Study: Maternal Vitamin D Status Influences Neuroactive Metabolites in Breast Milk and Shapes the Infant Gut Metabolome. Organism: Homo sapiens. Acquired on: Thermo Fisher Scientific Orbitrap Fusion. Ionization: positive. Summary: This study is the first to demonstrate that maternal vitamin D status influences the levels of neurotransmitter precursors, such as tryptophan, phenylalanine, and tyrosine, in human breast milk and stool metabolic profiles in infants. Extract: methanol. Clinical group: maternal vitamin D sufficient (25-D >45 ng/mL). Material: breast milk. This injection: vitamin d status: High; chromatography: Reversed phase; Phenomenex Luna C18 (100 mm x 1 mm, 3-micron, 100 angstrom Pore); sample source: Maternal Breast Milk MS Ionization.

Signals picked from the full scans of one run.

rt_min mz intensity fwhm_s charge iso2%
33.50 124.087 6.0e4 3 - -
33.50 371.301 1.2e4 2 - -
33.56 550.628 5.2e4 3 1 10
33.56 603.482 4.8e4 3 - -
33.56 543.408 2.3e4 7 1 -
33.56 617.417 1.7e4 9 - -
33.56 545.423 1.6e4 8 - -
33.56 473.384 1.5e4 3 1 -
33.56 533.387 1.4e4 3 - -
33.56 616.467 1.4e4 5 - -
33.56 597.491 1.3e4 3 - -
33.56 535.436 1.3e4 12 - -
33.56 434.301 1.3e4 2 - -
33.56 523.600 1.2e4 9 - -
33.56 136.022 9.0e4 4 - -
33.59 617.480 2.4e4 11 - -
33.59 602.447 2.1e4 6 - -
33.59 444.405 1.9e4 10 1 -
33.60 596.488 2.8e4 5 - -
33.60 522.597 2.5e4 6 - -
33.60 485.384 2.4e4 7 - -
33.60 641.478 2.0e4 6 1 -
33.60 615.465 2.0e4 5 - -
33.60 470.420 1.9e4 8 - -
33.60 475.376 1.9e4 9 - -
33.60 371.301 1.7e4 10 - -
33.60 639.556 1.3e4 5 - -
33.61 499.419 6.6e4 9 1 6
33.62 160.097 1.4e4 4 - -
33.63 338.342 1.0e5 11 1 -
33.63 124.087 9.0e4 9 - -
33.63 403.342 1.8e4 7 - -
33.63 307.692 1.8e4 4 - -
33.63 144.066 1.7e4 3 - -
33.63 132.102 1.4e4 4 - -
33.63 434.302 1.2e4 7 - -
33.63 228.196 1.2e4 5 - -
33.69 139.988 3.0e4 3 - -
33.73 111.020 5.8e4 7 - -
33.73 144.066 1.9e4 5 - -
